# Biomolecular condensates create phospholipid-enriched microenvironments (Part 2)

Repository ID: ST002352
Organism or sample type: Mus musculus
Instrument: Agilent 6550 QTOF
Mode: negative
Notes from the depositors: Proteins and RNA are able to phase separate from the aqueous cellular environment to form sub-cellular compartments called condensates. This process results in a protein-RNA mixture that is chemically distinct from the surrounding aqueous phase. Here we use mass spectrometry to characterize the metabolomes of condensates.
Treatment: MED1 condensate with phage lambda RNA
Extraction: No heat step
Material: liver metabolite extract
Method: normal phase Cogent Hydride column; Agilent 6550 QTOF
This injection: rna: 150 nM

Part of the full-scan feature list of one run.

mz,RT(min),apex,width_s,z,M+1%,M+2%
716.828,23.00,7.9e3,29,-,-,-
612.355,23.00,7.7e3,12,-,-,-
406.379,23.00,7.6e3,7,-,-,-
317.894,23.00,7.5e3,14,-,-,-
448.389,23.00,7.5e3,11,-,-,-
646.872,23.00,7.5e3,23,-,-,-
435.888,23.00,7.2e3,9,-,-,-
874.780,23.00,7.1e3,14,-,-,-
491.045,23.00,6.3e3,8,-,-,-
406.903,23.02,4.0e4,162,1,38,-
376.910,23.02,2.9e4,118,-,-,-
512.910,23.02,2.5e4,110,-,-,-
542.902,23.02,1.8e4,97,-,-,-
813.811,23.02,1.6e4,72,-,-,-
752.799,23.02,1.4e4,64,1,61,-
434.391,23.02,8.2e3,16,-,-,-
551.863,23.02,8.2e3,11,-,-,-
687.824,23.02,8.1e3,14,-,-,-
686.824,23.02,7.8e3,6,-,-,-
645.877,23.02,7.1e3,7,-,-,-
274.935,23.04,4.7e4,195,-,-,-
427.883,23.04,2.3e4,83,-,-,-
318.889,23.04,2.2e4,102,-,-,-
496.902,23.04,1.9e4,97,-,-,-
468.903,23.04,1.4e4,81,-,-,-
689.835,23.04,1.0e4,39,-,-,-
405.381,23.04,9.6e3,33,-,-,-
513.903,23.04,9.5e3,12,-,-,-
572.863,23.04,7.6e3,19,-,-,-
469.867,23.04,7.5e3,8,-,-,-
514.907,23.04,7.4e3,10,-,-,-
514.871,23.04,7.0e3,7,-,-,-
427.383,23.05,2.2e4,73,-,-,-
479.370,23.05,1.7e4,64,-,-,-
707.840,23.05,1.6e4,83,-,-,-
559.865,23.05,1.6e4,70,-,-,-
492.369,23.05,1.5e4,66,-,-,-
656.837,23.05,1.3e4,64,-,-,-
502.373,23.05,1.2e4,55,-,-,-
414.878,23.05,1.2e4,52,-,-,-
793.809,23.05,9.2e3,24,-,-,-
669.832,23.05,8.6e3,32,-,-,-
916.786,23.05,7.6e3,16,-,-,-
581.939,23.05,7.1e3,11,-,-,-
500.889,23.07,3.1e4,126,-,-,-
603.868,23.07,2.7e4,103,-,-,-
378.943,23.07,2.5e4,111,-,-,-
664.837,23.07,2.2e4,81,-,-,-
409.937,23.07,2.0e4,107,-,-,-
456.888,23.07,2.0e4,86,-,-,-
710.836,23.07,1.7e4,78,-,-,-
553.361,23.07,1.7e4,71,-,-,-
439.926,23.07,1.3e4,8,-,-,-
554.360,23.07,1.3e4,49,-,-,-
900.777,23.07,1.1e4,68,-,-,-
784.818,23.07,9.9e3,23,-,-,-
242.963,23.07,9.7e3,4,-,-,-
360.902,23.07,9.1e3,23,-,-,-
898.780,23.07,8.9e3,30,-,-,-
700.818,23.07,7.7e3,12,-,-,-
288.951,23.09,1.9e4,111,-,-,-
695.827,23.09,1.4e4,71,-,-,-
388.395,23.09,9.9e3,26,-,-,-
467.870,23.09,9.1e3,32,-,-,-
607.862,23.11,1.0e4,62,-,-,-
374.899,23.11,1.0e4,62,-,-,-
632.860,23.11,9.8e3,76,-,-,-
255.233,23.11,7.3e3,14,-,-,-
136.992,23.12,1.7e4,106,-,-,-
679.847,23.12,1.3e4,75,-,-,-
96.977,23.12,1.1e4,79,-,-,-
255.981,23.12,7.0e3,9,-,-,-
584.344,23.12,6.7e3,8,-,-,-
187.974,23.14,3.0e4,144,-,-,-
156.003,23.14,2.8e4,270,-,-,-
526.892,23.14,1.1e4,77,-,-,-
123.043,23.14,8.7e3,37,-,-,-
873.782,23.14,8.1e3,22,-,-,-
232.980,23.15,3.6e4,157,-,-,-
306.962,23.15,2.6e4,108,-,-,-
455.889,23.15,2.6e4,106,-,-,-
606.862,23.15,2.4e4,93,-,-,-
711.835,23.15,9.7e3,36,-,-,-
104.021,23.15,8.3e3,10,-,-,-
699.819,23.15,7.5e3,17,-,-,-
634.843,23.15,7.4e3,16,-,-,-
303.929,23.17,2.9e4,164,-,-,-
312.903,23.17,2.2e4,117,-,-,-
42.002,23.17,9.4e3,70,-,-,-
808.817,23.17,8.0e3,21,-,-,-
199.955,23.17,7.4e3,14,-,-,-
329.031,23.19,7.5e3,11,-,-,-
464.924,23.19,7.3e3,5,-,-,-
724.844,23.19,6.7e3,5,-,-,-
314.055,23.20,1.1e4,75,-,-,-
397.918,23.20,1.1e4,19,-,-,-
511.876,23.20,9.7e3,39,-,-,-
287.955,23.22,1.6e4,94,-,-,-
513.909,23.24,1.0e4,46,-,-,-
247.941,23.25,3.6e4,135,-,-,-
